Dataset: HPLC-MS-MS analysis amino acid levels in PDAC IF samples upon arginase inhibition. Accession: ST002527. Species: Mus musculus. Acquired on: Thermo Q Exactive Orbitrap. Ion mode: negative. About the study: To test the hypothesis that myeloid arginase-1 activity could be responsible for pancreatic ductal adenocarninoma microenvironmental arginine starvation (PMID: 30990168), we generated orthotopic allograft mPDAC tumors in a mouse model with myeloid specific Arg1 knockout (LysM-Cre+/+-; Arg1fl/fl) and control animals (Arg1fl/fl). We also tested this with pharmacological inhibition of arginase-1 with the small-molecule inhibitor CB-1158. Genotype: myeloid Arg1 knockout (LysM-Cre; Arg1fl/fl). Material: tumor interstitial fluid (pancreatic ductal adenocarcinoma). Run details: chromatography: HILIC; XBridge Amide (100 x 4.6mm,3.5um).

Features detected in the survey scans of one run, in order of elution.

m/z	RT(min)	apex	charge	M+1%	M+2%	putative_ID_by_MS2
88.0407	1.43	1.1e6	-	-	-
61.0180	1.48	2.1e6	-	-	-
60.0172	1.51	2.5e6	-	-	-
89.0247	1.56	6.1e6	-	-	-
89.0247	1.69	5.8e6	-	-	-
60.0171	1.69	2.6e6	-	-	-
88.0407	1.69	1.1e6	-	-	-
156.9909	1.77	6.4e6	-	-	-
89.0247	1.77	6.1e6	-	-	-
119.0350	1.77	3.6e6	-	-	-
60.0171	1.77	2.6e6	1	2	-
88.0407	1.79	1.1e6	-	-	-
60.0171	1.87	2.6e6	1	2	-
65.0145	1.95	3.1e6	-	-	-
134.8948	1.97	1.9e6	-	-	-
155.0019	1.97	1.2e6	-	-	-
89.0247	2.02	5.9e6	-	-	-
128.0354	2.02	1.6e6	-	-	-	C5H6NO3-
89.0247	2.12	6.1e6	-	-	-
61.0180	2.17	2.0e6	-	-	-
60.0171	2.28	2.6e6	1	2	-
134.8948	2.30	1.8e6	-	-	-
61.0180	2.33	1.9e6	-	-	-
119.0350	2.38	3.4e6	-	-	-
128.0354	2.38	1.5e6	-	-	-
155.0019	2.38	1.2e6	-	-	-
60.0171	2.53	2.7e6	-	-	-
65.0145	2.56	3.2e6	-	-	-
88.0407	2.56	1.2e6	-	-	-
156.9910	2.71	6.1e6	-	-	-
128.0354	2.71	1.6e6	-	-	-
61.0180	2.81	2.0e6	-	-	-
89.0247	2.86	5.6e6	-	-	-
155.0019	2.97	1.3e6	-	-	-
134.8948	2.99	2.7e6	-	-	-
60.0171	3.04	2.6e6	-	-	-
250.1450	3.17	1.3e6	1	13	-
465.3049	3.22	9.8e6	1	29	3
134.8948	3.22	6.0e6	-	-	-
119.0350	3.22	3.6e6	-	-	-
239.0598	3.25	4.5e6	-	-	-
165.0410	3.25	3.6e6	1	4	6
313.0787	3.25	2.5e6	-	-	-
231.1755	3.25	1.8e6	1	16	-
421.2268	3.25	1.5e6	1	24	3
395.2451	3.25	1.3e6	1	23	-
136.8918	3.27	2.1e6	-	-	-
61.0180	3.30	2.6e6	-	-	-
89.0247	3.32	5.6e6	-	-	-
60.0171	3.32	5.0e6	-	-	-
119.0350	3.32	3.9e6	-	-	-
265.1479	3.37	5.0e7	1	12	4
293.1793	3.37	6.6e6	1	14	4
309.1744	3.37	5.8e6	1	16	15
353.2006	3.37	2.7e6	1	21	-
353.2161	3.37	1.3e6	-	-	-
337.2058	3.37	1.2e6	-	-	-
339.2003	3.39	4.7e7	1	19	3
417.2119	3.39	2.2e6	-	-	-
396.3492	3.39	1.9e6	1	25	-
325.1846	3.41	1.2e8	1	18	4
445.3536	3.41	7.2e6	1	25	5
473.3843	3.41	3.4e6	1	28	-
466.3087	3.41	1.6e6	-	-	-
397.2269	3.41	1.3e6	-	-	-
183.0108	3.41	1.3e6	-	-	-
311.1688	3.44	1.7e8	1	19	4
297.1532	3.44	8.1e7	1	17	4
319.2315	3.44	6.1e6	1	19	-
421.3097	3.44	2.1e6	1	18	21
417.0943	3.44	1.9e6	-	-	-
337.1844	3.44	1.2e6	1	21	-
418.2153	3.44	1.0e6	-	-	-
417.3225	3.46	1.4e9	1	26	4
400.3074	3.46	3.6e7	1	23	4
305.2158	3.46	1.9e7	1	19	6
396.2785	3.46	1.4e7	-	-	-
403.3072	3.46	1.1e7	1	21	3
415.3074	3.46	7.8e6	1	24	83
434.2665	3.46	5.2e6	1	17	-
104.3325	3.46	3.9e6	-	-	-
374.2460	3.46	3.0e6	1	20	-
199.0072	3.46	2.8e6	1	10	-
323.1688	3.46	2.4e6	1	20	30
417.5543	3.46	2.4e6	1	23	-
367.3596	3.46	1.9e6	1	22	-
413.2924	3.46	1.7e6	-	-	-
417.0090	3.46	1.5e6	1	26	-
393.3048	3.46	1.4e6	-	-	-
60.0156	3.46	1.1e6	-	-	-
431.3380	3.46	9.9e5	-	-	-
291.2000	3.48	3.1e7	1	14	5
321.0442	3.48	5.5e6	1	18	-
363.3274	3.48	4.9e6	1	27	-
365.3432	3.48	4.9e6	1	28	-
309.1533	3.48	2.2e6	1	19	46
339.3268	3.48	1.7e6	1	25	-
335.2958	3.48	1.5e6	-	-	-
431.3020	3.51	8.2e6	1	26	-
311.2957	3.51	5.6e6	1	25	-
359.2959	3.51	2.7e6	1	33	-
337.3118	3.51	1.7e6	1	26	-
389.2913	3.53	1.6e8	1	22	3
277.1845	3.53	4.1e7	1	14	4
331.2645	3.53	2.0e7	1	23	2
187.0072	3.53	7.7e6	1	7	5
309.2801	3.53	6.9e6	1	18	-
116.9286	3.53	3.4e6	-	-	-
61.9882	3.53	2.3e6	-	-	-
410.2218	3.53	2.1e6	-	-	-
397.2806	3.53	2.0e6	-	-	-
283.1370	3.53	1.5e6	-	-	-
417.5597	3.53	1.1e6	-	-	-
205.1598	3.53	1.1e6	-	-	-
283.1104	3.53	1.0e6	-	-	-
391.2635	3.53	9.7e5	1	30	84
393.2781	3.55	1.9e8	1	22	31
188.9864	3.55	2.9e7	1	5	4
327.2332	3.55	2.9e7	1	23	2
473.2181	3.55	1.6e7	1	32	6
329.2487	3.55	7.3e6	1	24	-
307.2643	3.55	7.1e6	1	20	-
407.2572	3.55	5.5e6	1	22	28
372.2763	3.55	3.5e6	1	23	-
491.3593	3.55	1.0e6	-	-	-
283.2643	3.57	2.3e8	1	20	2
365.2469	3.57	1.4e7	1	22	34
305.2487	3.57	8.7e6	1	23	-
449.1736	3.57	5.0e6	1	26	37
433.3174	3.57	4.1e6	1	27	-
409.2734	3.57	3.7e6	1	23	28
60.0173	3.57	3.5e6	-	-	-
467.3151	3.57	2.6e6	1	27	35
343.2854	3.57	1.7e6	1	25	-
375.2749	3.57	1.1e6	-	-	-
303.2331	3.60	1.6e8	1	21	2
281.2487	3.62	8.5e7	1	18	-
172.9915	3.62	4.2e7	1	6	4
253.0178	3.62	1.0e7	1	10	5
153.0194	3.62	6.6e6	1	7	-
89.0246	3.62	6.1e6	-	-	-
445.2000	3.62	3.4e6	1	24	-
269.2485	3.62	2.4e6	1	19	-
252.0099	3.62	1.3e6	-	-	-
279.2331	3.64	1.2e8	1	20	2
421.1555	3.64	9.7e6	1	23	30
301.2176	3.64	2.2e6	1	18	40
445.1868	3.64	1.3e6	1	32	-
267.2334	3.64	9.8e5	-	-	-
255.2330	3.67	3.9e8	1	18	1
277.2174	3.67	6.6e6	1	19	-
315.2544	3.67	3.4e6	1	20	-
253.2176	3.69	1.9e7	1	16	16
347.2595	3.69	5.1e6	1	25	-
345.2439	3.69	2.2e6	1	25	-
241.2173	3.69	1.9e6	-	-	-
353.2104	3.69	1.7e6	1	20	-
337.2366	3.69	1.1e6	1	19	-
212.0025	3.71	1.3e7	1	8	4
227.2018	3.74	1.1e7	1	14	1
343.2283	3.74	7.2e6	1	22	-
89.0247	3.74	7.1e6	-	-	-
60.0171	3.74	5.4e6	-	-	-
119.0350	3.74	3.6e6	-	-	-
249.1862	3.74	3.3e6	1	17	-
61.0180	3.74	2.7e6	-	-	-
251.2018	3.74	2.0e6	1	20	-
134.8947	3.74	1.4e6	-	-	-
323.2594	3.74	1.1e6	1	21	-
225.1861	3.76	5.0e6	1	15	-
355.2050	3.76	2.9e6	1	21	29
321.2439	3.76	2.4e6	1	18	-
319.2282	3.78	3.3e7	1	19	2
144.0456	3.78	7.3e6	1	7	-
223.1705	3.78	4.4e6	1	14	-
297.2436	3.81	3.5e6	1	19	-
299.2594	3.81	2.4e6	1	19	-
317.2128	3.81	1.1e6	1	23	-
295.2280	3.83	1.5e7	1	19	2
293.2123	3.83	2.8e6	1	18	-
199.1705	3.83	2.1e6	1	14	-
121.0296	3.83	1.6e6	1	8	-
269.2123	3.86	5.3e6	1	16	-
271.2278	3.86	5.0e6	1	16	1
401.0412	3.86	1.0e6	1	13	-
112.9856	3.91	3.1e6	-	-	-
197.1548	3.91	1.5e6	1	12	-
267.1967	3.93	8.2e6	1	14	-
243.1966	3.98	8.3e6	1	15	1
279.1968	3.98	6.7e6	1	17	2
195.1392	3.98	1.2e6	1	13	-
241.1810	4.01	2.8e7	1	15	1
89.0247	4.01	7.5e6	-	-	-
60.0171	4.01	4.7e6	-	-	-
207.0122	4.03	1.6e6	1	10	-
239.1654	4.05	3.4e7	1	15	1
134.8948	4.08	2.2e6	-	-	-
128.0354	4.08	2.1e6	-	-	-	C5H6NO3-
169.1236	4.08	1.5e6	1	8	-
385.2001	4.10	5.1e7	1	17	2
215.1653	4.10	1.0e7	1	11	-
119.0350	4.10	3.9e6	-	-	-
237.1498	4.10	2.4e6	1	14	-
248.0800	4.10	1.5e6	2	23	-
157.1235	4.10	1.4e6	1	9	-
213.1498	4.12	9.9e6	1	12	1
187.1341	4.12	3.5e6	1	10	-
351.2182	4.12	2.5e6	1	23	-
165.0922	4.12	1.9e6	1	11	-
239.0327	4.12	1.6e6	1	8	5
137.0245	4.15	9.7e5	1	8	-
89.0247	4.17	1.0e7	-	-	-
214.9884	4.17	1.1e6	1	5	30
217.0031	4.19	5.7e6	1	5	-
61.9883	4.22	1.3e6	-	-	-
156.9910	4.26	9.8e6	1	4	1
89.0247	4.34	1.1e7	-	-	-
88.0407	4.34	1.4e6	1	4	-	C3H6NO2-
89.0247	4.38	1.2e7	-	-	-
126.9051	4.38	1.1e7	-	-	-
61.9883	4.38	5.3e6	-	-	-
141.0171	4.43	1.3e7	1	4	1
119.0350	4.43	4.0e6	-	-	-
129.0558	4.46	7.3e6	-	-	-
61.9883	4.46	6.4e6	-	-	-
128.0354	4.46	1.9e6	-	-	-	C5H6NO3-
89.0247	4.50	1.1e7	-	-	-
61.9883	4.53	6.9e6	-	-	-
119.0350	4.55	4.0e6	-	-	-
129.0558	4.58	9.7e6	1	6	1
134.8948	4.67	3.7e6	-	-	-
65.0145	4.69	3.0e6	-	-	-
89.0247	4.72	8.8e6	-	-	-
61.9883	4.72	8.5e6	-	-	-
254.9818	4.74	2.9e6	1	6	4
209.9492	4.77	1.6e6	1	12	13
61.9883	4.79	8.9e6	-	-	-
146.9661	4.79	2.9e6	-	-	-
300.9216	4.79	1.0e6	1	8	-
65.0145	4.91	3.2e6	1	3	-
60.0171	4.96	3.9e6	-	-	-
61.9883	5.05	9.1e6	-	-	-
236.0049	5.08	8.9e6	-	-	-
134.8948	5.08	7.3e6	-	-	-
136.8918	5.08	2.4e6	-	-	-
61.0180	5.10	2.5e6	-	-	-
61.9883	5.17	1.0e7	-	-	-
162.9400	5.17	1.0e6	-	-	-
128.0355	5.24	1.9e6	-	-	-	C5H6NO3-
135.9210	5.24	9.7e5	-	-	-
108.9020	5.29	1.4e6	-	-	-
132.9465	5.29	1.2e6	-	-	-
208.9860	5.32	2.8e7	1	6	32
233.0304	5.32	1.6e7	1	8	1
129.0195	5.32	8.7e6	1	5	-
116.9286	5.32	2.9e6	-	-	-
155.0019	5.32	2.8e6	1	2	4
173.0093	5.32	1.8e6	1	5	-
116.9726	5.32	1.3e6	-	-	-
99.0087	5.32	1.2e6	-	-	-
347.0260	5.32	1.1e6	-	-	-
111.0088	5.32	9.7e5	-	-	-
241.1810	5.34	1.0e7	1	14	-
243.1966	5.34	3.2e6	1	14	-
416.0226	5.34	1.7e6	1	8	4
267.1965	5.34	1.6e6	1	17	-
413.1823	5.34	1.3e6	-	-	-
129.0558	5.36	9.5e7	1	7	-
239.1654	5.36	1.3e7	1	14	-
248.0800	5.36	1.2e7	2	25	-
303.0723	5.36	3.2e6	1	11	-
241.0723	5.36	2.3e6	2	22	-
165.0922	5.36	2.0e6	1	8	-
265.0749	5.36	1.5e6	1	9	-
255.0878	5.36	1.2e6	-	-	-
237.1497	5.36	1.1e6	1	12	-
385.2002	5.39	6.0e7	1	18	2
187.1341	5.39	9.3e6	1	9	-
213.1498	5.39	8.0e6	1	12	-
215.1653	5.39	7.5e6	1	12	-
351.2182	5.39	5.6e6	1	20	2
89.0247	5.39	4.3e6	-	-	-
202.0511	5.39	2.6e6	-	-	-
185.1185	5.39	1.6e6	1	11	-
297.1346	5.39	1.4e6	1	18	-
188.9517	5.39	1.4e6	-	-	-
357.1559	5.39	1.3e6	1	18	-
163.0766	5.39	9.9e5	-	-	-
133.9919	5.46	3.3e6	1	3	3
171.1028	5.46	1.2e6	1	8	-
135.0123	5.48	3.2e7	1	4	4
285.1821	5.48	7.6e6	1	13	2
261.1376	5.48	6.4e6	1	12	30
309.0288	5.48	1.8e6	1	10	4
115.0401	5.60	1.2e7	1	6	1
89.0247	5.60	6.4e6	-	-	-
149.0609	5.62	4.6e6	1	9	-
289.0566	5.62	3.3e6	1	11	2
374.2221	5.65	3.0e6	1	17	31
242.1762	5.65	1.9e6	1	11	-
125.0357	5.67	8.0e6	1	5	-
135.0453	5.67	5.8e6	1	8	-
89.0247	5.69	6.8e6	-	-	-
65.0145	5.69	3.2e6	-	-	-
188.0719	5.69	2.9e6	1	10	-
159.1028	5.79	3.0e6	1	7	-
89.0247	5.81	6.5e6	-	-	-
65.0145	5.81	2.9e6	-	-	-
436.2839	5.86	2.7e6	1	21	3
60.0172	5.91	3.6e6	1	1	-
480.3100	5.91	1.0e6	1	24	4
487.3059	5.93	1.0e7	1	25	30
80.9171	5.93	1.4e6	-	-	-
60.0171	5.98	3.8e6	1	1	-
78.9191	5.98	2.2e6	-	-	-
121.0296	6.03	3.8e6	1	7	-
277.0598	6.03	3.4e6	1	10	31
241.0830	6.03	1.8e6	1	9	-
301.1042	6.03	1.5e6	1	12	-
321.0095	6.05	2.9e6	1	12	98
111.0200	6.12	1.0e8	1	5	-
80.9171	6.12	1.5e7	-	-	-
252.9354	6.15	1.2e7	1	6	97
89.0247	6.15	1.1e7	-	-	-
131.0714	6.15	1.2e6	1	7	-
204.0666	6.15	1.0e6	1	13	-
270.9459	6.17	1.6e6	-	-	-
272.9438	6.17	1.5e6	1	6	-
78.9191	6.19	1.4e7	-	-	-
134.8948	6.22	2.8e6	-	-	-
261.0438	6.22	1.6e6	1	11	-
136.8918	6.22	9.6e5	-	-	-
465.1665	6.24	2.7e7	1	17	3
89.0247	6.24	1.1e7	-	-	-
306.9937	6.26	1.8e6	1	8	98
202.1086	6.26	1.7e6	1	8	-
206.0824	6.26	1.3e6	1	12	-
227.0674	6.29	1.3e6	1	9	-
263.0440	6.31	4.8e6	1	8	30
61.9883	6.33	1.7e6	-	-	-
83.0254	6.38	1.0e6	-	-	-
117.0558	6.40	1.9e7	1	5	-
172.0981	6.40	3.7e6	1	7	-
291.0722	6.40	3.1e6	1	11	-
72.9932	6.40	1.0e6	-	-	-
131.0714	6.43	2.7e6	1	8	-
178.0511	6.45	6.4e6	1	8	-
61.9883	6.45	3.7e6	-	-	-
174.0231	6.45	1.1e6	-	-	-
208.9860	6.47	4.8e7	1	6	32
87.0090	6.47	3.3e7	1	3	1
261.0252	6.47	1.2e7	1	9	1
99.0087	6.47	7.3e6	1	6	1
133.0507	6.47	3.2e6	1	4	-
90.0189	6.47	1.1e6	-	-	-
60.0171	6.50	4.1e6	1	1	-
85.0299	6.50	2.5e6	1	4	4
278.0518	6.50	1.3e6	1	11	-
142.9987	6.52	2.7e7	1	5	1
173.0093	6.52	2.6e7	1	6	1
129.0195	6.52	1.1e7	1	5	1
226.0126	6.52	1.0e7	1	6	29
279.0358	6.52	7.8e6	1	10	2
111.0088	6.52	5.1e6	1	5	-
191.0199	6.52	5.0e6	1	5	-
112.9881	6.52	2.9e6	1	4	-
236.0047	6.52	1.2e6	1	8	-
60.0171	6.55	3.8e6	1	2	-
190.0359	6.55	3.7e6	1	7	1
347.0259	6.55	2.1e6	1	12	-
365.0367	6.55	1.4e6	1	9	-
254.0154	6.55	1.3e6	1	7	-
156.9910	6.67	1.1e7	1	4	6
119.0350	6.67	4.3e6	-	-	-
71.0139	6.67	2.7e6	1	3	-
217.0031	6.69	4.2e6	1	6	1
135.0313	6.76	5.7e7	1	5	4
141.0171	6.76	1.6e7	1	4	1
166.0181	6.76	3.1e6	1	3	4
243.0622	6.76	2.2e6	1	9	-
112.0517	6.78	1.5e6	1	6	-
60.0171	6.81	3.6e6	-	-	-
226.9965	6.83	8.6e7	1	7	33
279.0390	6.83	5.3e6	1	8	31
134.8948	6.83	5.0e6	-	-	-
103.0400	6.83	2.2e6	1	4	-
92.9280	6.83	1.8e6	-	-	-
171.0081	6.83	1.7e6	1	5	38
136.8917	6.83	1.6e6	-	-	-
145.0143	6.86	1.3e6	1	5	-
61.9883	6.93	2.0e6	-	-	-
89.0247	6.98	2.4e7	-	-	-
70.9462	7.03	1.1e6	-	-	-
117.0194	7.08	4.8e6	1	5	1
145.0507	7.08	3.4e6	1	5	-
128.0354	7.11	2.5e7	1	6	1
133.0521	7.11	4.5e6	-	-	-
61.9883	7.11	3.6e6	-	-	-
116.0353	7.11	1.5e6	1	5	-
94.9906	7.11	1.0e6	-	-	-
